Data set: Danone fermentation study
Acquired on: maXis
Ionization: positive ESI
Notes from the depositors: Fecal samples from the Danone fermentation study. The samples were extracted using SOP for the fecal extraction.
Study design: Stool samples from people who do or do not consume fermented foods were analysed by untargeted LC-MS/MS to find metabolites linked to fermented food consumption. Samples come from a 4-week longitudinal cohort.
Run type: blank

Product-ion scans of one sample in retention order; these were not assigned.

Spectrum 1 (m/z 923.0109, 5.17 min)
229.9142/7;
245.9359/12;
247.9309/15;
319.9323/12;
321.9267/19;
454.9360/7;
545.9645/6;
565.9598/11;
677.9772/26;
678.9708/7;
789.9886/46;
790.9766/7;
808.0015/5;
923.0101/100

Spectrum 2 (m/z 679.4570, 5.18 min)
296.8833/3;
313.0259/2;
332.8250/2;
336.9872/3;
337.1042/51;
338.1107/10;
365.1371/100;
366.1407/19;
367.1441/3;
391.0045/2;
398.0959/3;
633.4984/2;
645.9130/2;
679.4595/31

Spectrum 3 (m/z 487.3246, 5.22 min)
130.0627/7;
194.0099/6;
198.9442/7;
226.9366/7;
252.9421/7;
362.0476/7;
365.1038/6;
385.0554/9;
433.9853/10;
443.9992/10;
445.8809/7;
466.0323/7;
485.3114/10;
487.3281/100

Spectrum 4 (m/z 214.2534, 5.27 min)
83.0238/11;
105.0344/5;
118.9037/5;
133.9300/5;
156.9534/7;
172.9480/5;
183.0183/6;
190.0207/9;
214.2509/100

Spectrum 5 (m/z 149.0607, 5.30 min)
74.9761/3;
105.0324/28;
149.0597/100

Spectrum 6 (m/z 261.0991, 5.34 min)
101.9499/68;
135.1065/96;
162.0112/100;
214.0878/64

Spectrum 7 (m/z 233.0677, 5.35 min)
105.0347/100;
136.9279/23;
158.9395/22;
170.9142/20;
190.0952/21;
193.0496/36;
197.0116/20;
198.0216/29;
200.2196/30;
209.0611/51;
215.0230/85;
218.0633/31;
218.9692/31;
229.0054/33

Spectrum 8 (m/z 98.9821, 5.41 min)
77.9947/5;
80.9750/5;
87.0064/19;
90.9483/4;
98.9833/100

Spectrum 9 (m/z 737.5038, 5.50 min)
290.1427/6;
365.1344/13;
418.1207/7;
429.0563/9;
452.9809/12;
509.4414/9;
521.1578/7;
673.5546/8;
694.5175/8;
695.2457/9;
698.9962/7;
701.4168/9;
717.4570/8;
737.5083/100

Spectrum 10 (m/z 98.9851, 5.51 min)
86.7068/10;
87.0032/15;
87.7090/8;
97.0099/6;
98.9846/100

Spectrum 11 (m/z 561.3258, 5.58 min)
226.1122/9;
252.9202/7;
304.9008/7;
319.2266/13;
337.1043/21;
365.1396/7;
408.6609/8;
433.0509/7;
462.1070/7;
469.0736/9;
471.0257/8;
515.3221/17;
533.0417/7;
561.3289/100

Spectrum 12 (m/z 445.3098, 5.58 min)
136.9320/11;
183.0999/9;
208.9570/10;
233.0798/9;
243.0132/8;
280.3246/10;
307.1936/8;
348.0974/10;
407.0624/8;
420.9300/10;
420.9854/8;
422.4162/11;
433.4808/8;
445.3113/100

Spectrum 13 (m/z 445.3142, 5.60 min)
132.1007/11;
150.9817/9;
219.0685/11;
233.0784/8;
233.7592/11;
326.8993/7;
345.0730/11;
349.2098/8;
361.8377/9;
402.9989/9;
406.8961/9;
413.9750/10;
440.9578/14;
445.3141/100

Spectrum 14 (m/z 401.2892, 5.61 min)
119.0835/5;
146.0577/6;
159.0352/7;
163.0702/7;
190.9597/4;
233.0521/6;
247.2592/9;
299.1553/5;
317.2001/4;
381.8756/5;
399.0353/6;
399.0805/9;
399.3081/17;
401.2870/100

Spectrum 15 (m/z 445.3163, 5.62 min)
145.1033/7;
149.0422/11;
166.9230/7;
195.0518/17;
266.9677/7;
275.0174/7;
282.0916/8;
323.1525/8;
335.9840/8;
357.0872/9;
397.7999/13;
404.2743/8;
413.1211/12;
445.3151/100

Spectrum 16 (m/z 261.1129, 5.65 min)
93.0682/59;
187.9501/86;
197.0078/62;
218.9395/76;
243.9799/65;
246.0745/81;
256.1690/100

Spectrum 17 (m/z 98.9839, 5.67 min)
80.9749/3;
87.0041/4;
90.9499/3;
96.0090/11;
98.9837/100

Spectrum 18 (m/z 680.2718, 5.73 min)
138.9641/3;
234.0652/3;
249.0249/3;
268.0722/3;
335.0277/3;
337.0542/5;
337.1033/66;
338.1142/9;
339.1150/5;
365.1347/100;
366.1406/17;
367.1346/7;
469.4266/3;
677.1069/3

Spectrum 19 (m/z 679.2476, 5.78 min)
247.0817/3;
262.9036/3;
337.1052/34;
338.1137/7;
350.8839/3;
365.1355/100;
366.1384/30;
367.1429/3;
388.8361/4;
482.8874/3;
529.0128/3;
564.9852/3;
606.9874/3;
664.5052/3

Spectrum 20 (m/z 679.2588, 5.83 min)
149.0943/2;
164.9305/2;
326.8818/3;
337.1052/52;
337.8980/3;
338.1062/12;
339.1127/4;
365.0663/3;
365.1354/100;
366.1361/22;
367.1361/2;
470.0664/3;
518.0671/3;
613.1335/3

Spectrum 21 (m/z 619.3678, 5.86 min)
149.0573/6;
209.9374/8;
263.2414/9;
330.8690/8;
337.1046/12;
400.0747/6;
457.4060/9;
540.0052/7;
573.3516/12;
574.3694/7;
575.9883/7;
590.3669/8;
601.0668/8;
619.3671/100

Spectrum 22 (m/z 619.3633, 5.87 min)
159.0868/14;
171.0615/7;
250.9718/8;
269.9271/7;
311.9522/8;
337.0999/11;
362.8620/7;
375.0725/7;
410.3588/8;
515.8780/9;
539.9953/11;
540.0935/8;
573.3508/19;
619.3654/100

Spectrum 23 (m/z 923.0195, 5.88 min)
245.9375/9;
247.9339/18;
248.9150/13;
250.9095/8;
319.9301/13;
321.9286/17;
433.9365/8;
453.9386/10;
565.9581/25;
677.9756/36;
678.9819/11;
789.9888/68;
790.9930/10;
923.0101/100

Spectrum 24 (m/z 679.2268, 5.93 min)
164.9227/3;
201.1236/2;
243.0959/3;
247.0401/3;
337.1063/60;
338.1044/10;
365.1371/100;
366.1376/33;
367.1392/5;
367.1712/2;
469.0741/2;
508.9906/3;
524.6076/3;
535.5527/3

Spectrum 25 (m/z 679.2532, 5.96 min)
164.9351/2;
184.2302/3;
261.0503/3;
262.8994/3;
337.1052/47;
338.1135/6;
365.1360/100;
366.1376/19;
367.1365/8;
429.1022/3;
449.9762/2;
480.8556/3;
498.1461/3;
667.0282/2

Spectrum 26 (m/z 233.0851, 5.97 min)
105.0246/81;
105.0428/53;
121.0639/72;
160.9978/77;
197.0189/100;
210.9277/53;
218.0684/72

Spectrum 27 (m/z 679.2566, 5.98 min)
180.9898/2;
256.8818/2;
335.1855/2;
337.1034/53;
337.9227/2;
338.1199/5;
344.9835/2;
365.1362/100;
366.0272/2;
366.1362/17;
367.1438/4;
368.1443/2;
369.2307/2;
585.0058/2

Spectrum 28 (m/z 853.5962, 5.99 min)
83.0496/9;
133.0974/7;
142.9523/10;
148.0140/8;
245.9339/9;
364.0622/10;
486.1607/7;
538.0326/9;
545.3644/8;
675.9843/7;
807.9927/40;
837.8900/8;
851.0380/15;
853.5920/100

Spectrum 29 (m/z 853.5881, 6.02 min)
106.0391/8;
243.9470/8;
261.1440/9;
283.0524/13;
330.8579/9;
337.1049/11;
391.9276/8;
429.2035/9;
439.2840/12;
512.8781/9;
517.8992/8;
779.8636/9;
807.9897/10;
853.5867/100

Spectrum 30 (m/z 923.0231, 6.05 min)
250.9157/5;
256.9660/5;
319.9328/5;
321.9325/17;
433.9432/9;
453.9461/10;
543.9622/8;
545.9386/5;
565.9628/12;
677.9733/42;
678.9657/5;
769.9867/8;
789.9899/51;
923.0141/100

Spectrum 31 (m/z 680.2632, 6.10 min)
136.9673/3;
308.8806/3;
337.1037/50;
338.1013/5;
339.1016/3;
365.0420/4;
365.1355/100;
366.1415/28;
367.1496/4;
483.0514/4;
581.1008/4;
613.3297/3;
677.4118/9;
678.4163/3

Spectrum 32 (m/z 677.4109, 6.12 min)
133.0921/3;
232.9440/2;
285.9016/2;
319.8546/2;
337.1044/31;
338.1141/9;
365.1361/100;
366.0755/2;
366.1381/21;
367.1487/5;
479.0895/4;
608.8293/2;
666.1535/3;
677.4110/31

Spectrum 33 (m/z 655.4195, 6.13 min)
87.0410/17;
149.0590/8;
273.1723/5;
311.2595/6;
319.2052/6;
337.1038/94;
338.1069/100;
339.1101/18;
340.8622/5;
371.0881/6;
481.1411/6;
581.0564/6;
621.0250/9;
653.1837/6

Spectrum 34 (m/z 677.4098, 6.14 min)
197.8549/5;
221.1184/4;
249.2492/4;
263.7831/5;
308.8737/4;
337.1036/63;
338.1037/13;
365.1355/100;
366.1369/23;
420.8607/4;
574.3544/5;
589.3625/4;
631.3884/4;
677.4068/59

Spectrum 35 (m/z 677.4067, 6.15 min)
164.9305/6;
177.1125/4;
313.0020/4;
337.1014/57;
338.1093/6;
364.3103/7;
365.1367/100;
366.1426/13;
367.1456/8;
450.9680/5;
563.8545/5;
573.3539/4;
631.4106/9;
677.4103/45

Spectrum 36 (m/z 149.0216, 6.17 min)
105.0334/100;
121.0303/9;
149.0239/34

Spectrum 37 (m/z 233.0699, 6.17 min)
84.9563/50;
105.0334/80;
179.0052/46;
188.9875/32;
189.0446/50;
195.1099/64;
197.0080/100;
199.0580/38;
218.0582/34;
218.0690/52;
227.9630/66

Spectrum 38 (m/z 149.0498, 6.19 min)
105.0335/100;
106.0454/14

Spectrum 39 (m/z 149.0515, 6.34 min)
105.0338/100;
120.9998/11

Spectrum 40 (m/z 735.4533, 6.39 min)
157.0931/6;
160.9602/5;
203.1329/7;
207.0005/5;
236.9580/5;
308.8795/5;
406.0924/5;
411.2196/8;
472.7720/5;
519.7650/5;
520.1047/6;
689.4567/12;
733.5547/6;
735.4457/100

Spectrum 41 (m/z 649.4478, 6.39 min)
232.2879/1;
291.2011/2;
305.0167/1;
337.1038/100;
337.8452/2;
338.1085/11;
351.0107/2;
366.1229/1;
411.8649/1;
451.0443/3;
522.0157/1;
552.9944/1;
646.3896/2;
649.4537/15

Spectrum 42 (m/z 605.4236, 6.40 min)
128.9508/6;
163.0752/6;
189.1066/5;
262.9099/5;
339.0513/9;
365.1419/7;
391.0903/6;
438.9730/7;
450.8126/8;
463.2793/6;
522.8095/11;
534.7932/6;
586.1363/5;
605.4192/100

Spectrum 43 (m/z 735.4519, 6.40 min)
300.8569/6;
365.1360/4;
419.2339/5;
466.9079/4;
500.6538/5;
505.2658/5;
592.9811/5;
602.4091/4;
620.6573/7;
631.3968/8;
671.0465/7;
681.7281/6;
689.4549/7;
735.4470/100

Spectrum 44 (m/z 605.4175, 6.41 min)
133.9894/27;
194.1247/31;
229.1184/32;
242.9773/36;
337.1005/29;
353.1547/26;
365.1398/100;
366.1259/31;
369.9071/27;
427.1996/31;
489.2876/28;
562.5289/29;
566.3812/32;
603.3951/38

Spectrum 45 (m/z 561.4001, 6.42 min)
146.0918/10;
149.0594/10;
162.9513/9;
255.0353/10;
261.1232/13;
268.9212/10;
324.8790/13;
356.2648/9;
415.1994/9;
442.9908/9;
479.1661/10;
515.3293/10;
529.0185/13;
561.3971/100

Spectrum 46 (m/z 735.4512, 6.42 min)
268.9646/7;
337.1122/17;
337.2134/9;
338.1082/10;
402.8118/9;
421.2168/7;
438.2063/9;
439.1788/7;
587.4039/7;
631.3916/7;
689.4415/22;
694.2717/8;
715.0011/7;
735.4521/100

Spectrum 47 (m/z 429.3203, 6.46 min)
165.9235/7;
226.9700/6;
233.1974/9;
270.9326/8;
290.8617/14;
311.1841/7;
324.8504/7;
329.0958/7;
373.8980/6;
380.0021/8;
388.0124/13;
421.1110/7;
427.2709/11;
429.3235/100

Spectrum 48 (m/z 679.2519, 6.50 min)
193.0949/3;
243.1048/6;
262.9048/3;
337.0448/3;
337.1053/76;
338.1120/15;
365.1357/100;
366.1368/24;
411.1366/4;
483.0450/3;
619.9478/3;
642.0065/3;
677.4034/6;
677.4366/5

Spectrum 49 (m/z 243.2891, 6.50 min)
85.1009/36;
99.1189/16;
124.9920/17;
183.0490/18;
186.9917/13;
191.7907/14;
243.2884/100

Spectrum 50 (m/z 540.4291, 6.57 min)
102.0882/5;
123.1185/12;
128.1032/6;
283.2659/26;
284.2598/8;
301.2973/4;
340.3240/32;
341.3281/12;
349.0264/4;
372.8109/4;
378.9285/4;
422.3411/4;
507.5069/4;
540.4313/100

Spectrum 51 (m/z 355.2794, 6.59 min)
124.1195/7;
139.8175/12;
153.1643/8;
154.1251/10;
171.0435/6;
216.0610/8;
257.1312/8;
286.9783/6;
292.9145/6;
297.0371/8;
331.2970/17;
332.3243/8;
338.3282/8;
355.2785/100

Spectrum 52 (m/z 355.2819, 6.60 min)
131.0810/7;
161.1361/9;
172.0882/7;
296.0105/8;
303.1778/5;
305.2162/7;
313.0461/6;
331.2897/7;
337.1008/6;
353.2639/5;
355.2812/100

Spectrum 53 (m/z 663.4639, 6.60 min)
83.0829/8;
154.9447/7;
325.1956/18;
337.1092/19;
364.8738/8;
365.1378/34;
375.6576/8;
460.0535/10;
467.0374/16;
544.6896/9;
563.1154/8;
610.5322/12;
649.6484/9;
663.4551/100

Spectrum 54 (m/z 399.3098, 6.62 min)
102.0518/8;
142.9491/10;
147.0893/9;
156.9966/6;
199.0500/6;
211.0324/6;
237.2466/6;
266.9566/7;
338.1107/6;
340.2298/7;
356.8318/6;
359.0096/6;
397.2861/8;
399.3067/100

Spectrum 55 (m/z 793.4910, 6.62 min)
240.9382/9;
334.0860/9;
338.0634/8;
338.1168/12;
387.2953/10;
392.9595/8;
531.6872/9;
693.3300/12;
699.0482/8;
746.2745/9;
747.4840/9;
749.0365/9;
789.5806/9;
793.4917/100

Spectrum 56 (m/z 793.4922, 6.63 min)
87.0438/8;
337.1039/5;
394.8621/5;
427.8108/5;
432.7927/5;
445.1456/6;
492.9905/5;
747.0947/5;
747.4958/18;
748.4659/5;
789.4561/5;
789.5396/5;
790.5927/10;
793.4938/100

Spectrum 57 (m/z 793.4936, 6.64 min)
128.9522/7;
314.1154/8;
337.0967/8;
382.8759/7;
389.0612/7;
452.8885/7;
473.2731/6;
609.1580/7;
689.4468/25;
747.4665/8;
748.4917/19;
767.4378/7;
790.5527/17;
793.4926/100

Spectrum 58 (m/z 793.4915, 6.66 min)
223.0903/6;
245.7766/5;
299.1468/6;
446.8205/7;
482.8293/6;
484.2964/6;
495.8831/5;
503.1185/6;
667.3735/6;
674.0863/7;
742.2770/7;
747.4891/11;
789.5721/9;
793.4952/100

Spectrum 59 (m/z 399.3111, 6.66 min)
139.0786/6;
163.0750/5;
169.1223/5;
283.2704/5;
327.0816/7;
333.2881/5;
354.9744/6;
393.2337/7;
399.3080/100

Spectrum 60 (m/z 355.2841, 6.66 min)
113.0606/5;
230.1365/8;
233.0835/8;
238.9552/5;
256.8825/7;
266.8697/4;
277.0508/7;
278.8731/5;
313.2915/12;
326.8853/4;
329.9239/5;
331.3023/13;
353.1042/4;
355.2812/100

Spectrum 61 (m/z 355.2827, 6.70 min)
95.0160/4;
99.0618/6;
118.9539/3;
150.0996/3;
190.9185/2;
259.9660/3;
293.2523/3;
330.1727/4;
331.3023/10;
332.3099/5;
337.2930/2;
353.1952/3;
353.2982/3;
355.2804/100

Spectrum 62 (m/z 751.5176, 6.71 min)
89.0594/9;
142.9424/12;
149.0567/9;
197.0478/9;
275.9334/9;
279.1508/13;
336.9012/12;
357.8154/10;
363.2420/10;
380.8043/13;
406.9195/9;
457.0525/13;
717.0386/10;
751.5246/100

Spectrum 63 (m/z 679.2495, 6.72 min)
142.9477/3;
158.9608/2;
337.1043/44;
338.1093/12;
339.1045/5;
364.9132/3;
365.0098/2;
365.0646/4;
365.1344/100;
366.1392/21;
367.1439/7;
510.4986/2;
632.3725/2;
677.4053/8

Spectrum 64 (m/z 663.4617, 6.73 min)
158.9879/4;
174.9833/5;
242.2840/4;
254.8997/4;
264.2446/3;
323.1482/3;
337.1106/8;
380.7920/3;
579.1543/3;
597.2429/3;
622.0185/3;
660.2126/3;
661.5688/3;
663.4700/100

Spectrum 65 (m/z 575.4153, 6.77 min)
168.1062/4;
261.1044/5;
262.9031/5;
266.8942/3;
283.2573/3;
337.0992/15;
338.1080/3;
365.1306/7;
376.8545/4;
380.8693/4;
423.2504/3;
451.0572/3;
479.0906/9;
575.4130/100

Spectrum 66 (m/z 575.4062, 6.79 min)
136.9268/7;
142.9480/13;
164.9246/8;
224.8871/6;
250.9288/7;
262.9018/6;
328.8708/8;
335.0218/6;
337.1081/12;
339.0653/7;
365.1281/11;
469.0505/10;
479.0750/9;
575.4095/100

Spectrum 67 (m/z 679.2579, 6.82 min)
254.2897/3;
274.2058/3;
278.8696/4;
279.8721/3;
337.1048/70;
338.1122/12;
364.3756/3;
365.1351/100;
366.1462/28;
367.1368/4;
376.8473/4;
382.8656/4;
677.4045/3;
677.4500/3

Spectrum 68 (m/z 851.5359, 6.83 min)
203.1332/10;
398.8147/9;
411.9428/11;
423.7822/10;
424.9306/8;
445.2280/10;
507.1212/7;
783.1884/8;
808.0108/50;
809.0188/19;
844.4785/11;
849.5141/9;
850.0322/17;
851.5253/100

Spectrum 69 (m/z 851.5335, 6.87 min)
203.1364/5;
263.1762/6;
296.8469/6;
402.2322/6;
524.7222/6;
649.4069/5;
747.4838/6;
805.5361/14;
806.5231/5;
807.3506/5;
807.5313/8;
808.0020/12;
847.5867/8;
851.5411/100

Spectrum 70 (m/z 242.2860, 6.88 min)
93.0660/6;
142.9483/5;
161.9758/5;
165.1156/4;
180.8502/8;
215.9467/7;
242.2865/100

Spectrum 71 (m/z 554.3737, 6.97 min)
117.0894/15;
178.0477/9;
215.1450/10;
262.8897/9;
273.1574/9;
273.1929/10;
337.1037/24;
393.3319/9;
454.3721/13;
543.8771/12;
551.2451/9;
552.2856/10;
552.6432/9;
554.3732/100

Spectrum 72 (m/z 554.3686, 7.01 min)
117.0905/22;
136.9324/10;
164.9288/18;
186.0183/18;
244.0674/8;
244.1649/8;
302.6980/9;
337.1020/73;
339.1175/11;
525.4827/9;
544.4146/19;
550.6557/11;
551.7226/9;
554.3759/100

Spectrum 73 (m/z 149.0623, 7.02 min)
77.0393/14;
105.0362/62;
107.0375/5;
149.0603/100

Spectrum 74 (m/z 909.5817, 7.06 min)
226.0773/8;
300.8398/7;
320.8670/6;
337.1065/15;
365.1357/7;
432.8632/8;
550.7798/9;
571.3690/8;
805.4671/10;
807.4777/10;
863.5723/12;
906.6050/17;
906.6724/8;
909.5754/100

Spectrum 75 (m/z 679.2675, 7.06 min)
118.9679/4;
134.1481/4;
136.9336/3;
142.9528/6;
186.0774/3;
337.1045/50;
338.0675/5;
338.1095/8;
365.0545/4;
365.0901/7;
365.1363/100;
366.1390/10;
677.4091/5;
677.4871/25

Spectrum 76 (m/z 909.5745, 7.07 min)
365.1333/4;
514.9447/4;
589.3600/3;
592.8528/3;
685.0898/4;
805.5359/5;
863.5809/15;
864.5703/14;
864.8148/5;
882.0540/5;
905.6187/8;
906.6155/6;
907.5828/5;
909.5776/100

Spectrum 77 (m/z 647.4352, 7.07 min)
119.0829/2;
186.9959/2;
259.9312/2;
292.9068/2;
331.2217/2;
337.0229/2;
337.1045/100;
338.1015/12;
344.8761/2;
361.8505/2;
365.1394/3;
419.1745/2;
552.4660/2;
647.4352/17

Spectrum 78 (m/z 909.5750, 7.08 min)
87.0421/11;
142.0291/5;
296.8829/4;
335.1787/4;
593.9453/6;
596.6810/4;
863.5669/16;
863.6182/4;
864.5646/6;
864.6107/7;
865.5757/4;
905.6316/7;
906.6248/7;
909.5763/100

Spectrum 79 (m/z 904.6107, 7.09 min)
87.0439/34;
337.1017/14;
449.3328/16;
509.3138/15;
549.8522/15;
558.2643/16;
559.5066/16;
704.4807/17;
806.5303/17;
863.4763/21;
863.6040/22;
864.5620/17;
868.9751/21;
904.6169/100

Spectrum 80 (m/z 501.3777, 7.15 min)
131.0857/7;
137.0564/10;
197.0163/6;
199.1185/5;
233.0758/6;
261.1076/5;
294.2856/7;
358.8166/6;
369.1405/7;
379.1001/5;
467.1455/7;
498.2692/7;
498.4122/7;
501.3745/100

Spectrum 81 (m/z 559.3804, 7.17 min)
87.0469/10;
117.0883/13;
142.9555/9;
200.1072/9;
255.1716/8;
299.2666/9;
338.0988/12;
360.8810/11;
375.2996/8;
512.8567/9;
534.9255/7;
557.3017/7;
557.8425/9;
559.3820/100

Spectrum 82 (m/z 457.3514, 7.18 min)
95.0170/5;
142.9438/4;
164.9171/7;
164.9376/8;
221.1075/5;
245.1847/6;
250.0868/5;
255.0864/7;
313.2740/6;
336.3343/5;
337.1034/29;
438.0610/5;
455.3379/4;
457.3475/100

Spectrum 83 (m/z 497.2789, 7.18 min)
87.0438/6;
89.0577/6;
204.9286/8;
232.9753/6;
266.8843/8;
283.1724/19;
441.2209/7;
477.2929/6;
487.3339/8;
494.5718/100;
495.0664/7;
495.4569/6;
495.5679/24;
497.2838/64

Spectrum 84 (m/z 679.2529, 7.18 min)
81.0851/2;
125.0583/2;
133.0844/2;
333.3739/2;
337.0305/2;
337.1028/48;
338.1043/11;
350.9495/2;
364.1548/2;
365.1373/100;
366.1374/18;
659.4779/2;
677.4052/3;
677.4783/6

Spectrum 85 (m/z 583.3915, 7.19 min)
133.0852/11;
150.0515/6;
175.1324/6;
186.1194/13;
231.0791/10;
233.1758/6;
337.1020/13;
418.7937/8;
442.3831/6;
448.2387/8;
519.2617/8;
539.0975/6;
566.0156/8;
583.3933/100

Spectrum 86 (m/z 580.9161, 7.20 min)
117.0902/100;
145.0793/37;
158.1029/66;
175.1295/32;
179.1045/36;
180.8962/32;
215.1532/49;
255.1553/42;
265.1512/41;
337.0999/33;
338.1147/41;
410.1106/40;
576.6166/52;
579.3571/34

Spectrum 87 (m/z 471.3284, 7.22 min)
136.0658/6;
149.1216/6;
164.9368/6;
181.8079/8;
202.0395/7;
251.0487/16;
252.0501/5;
307.1100/14;
363.1740/21;
419.2380/14;
468.4422/14;
469.3009/8;
469.4537/5;
471.3287/100

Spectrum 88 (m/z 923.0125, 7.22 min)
247.9327/31;
299.9279/8;
319.9330/7;
321.9298/22;
433.9393/9;
451.9567/11;
453.9466/12;
565.9653/27;
677.9740/40;
678.9660/8;
789.9874/67;
790.9866/9;
807.9864/8;
923.0156/100

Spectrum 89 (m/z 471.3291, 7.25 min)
87.0474/6;
149.0610/5;
236.8851/8;
251.0439/12;
284.1834/7;
307.1083/14;
363.1717/16;
369.8387/5;
370.7736/5;
439.9543/8;
468.4470/6;
469.3122/5;
469.4366/9;
471.3293/100

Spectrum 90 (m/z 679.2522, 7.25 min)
233.0809/2;
242.8222/3;
266.8817/2;
280.8827/2;
337.1041/56;
338.1155/10;
365.1373/100;
366.1407/19;
394.9139/3;
408.7956/2;
455.3317/2;
477.5822/2;
677.3731/4;
677.4988/4

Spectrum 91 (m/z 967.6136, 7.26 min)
87.0434/12;
203.1268/8;
286.8581/5;
459.2502/5;
569.1105/6;
651.6968/5;
866.9476/6;
920.1209/8;
921.5961/8;
922.6176/7;
922.9510/6;
959.6489/6;
964.6948/6;
967.6133/100
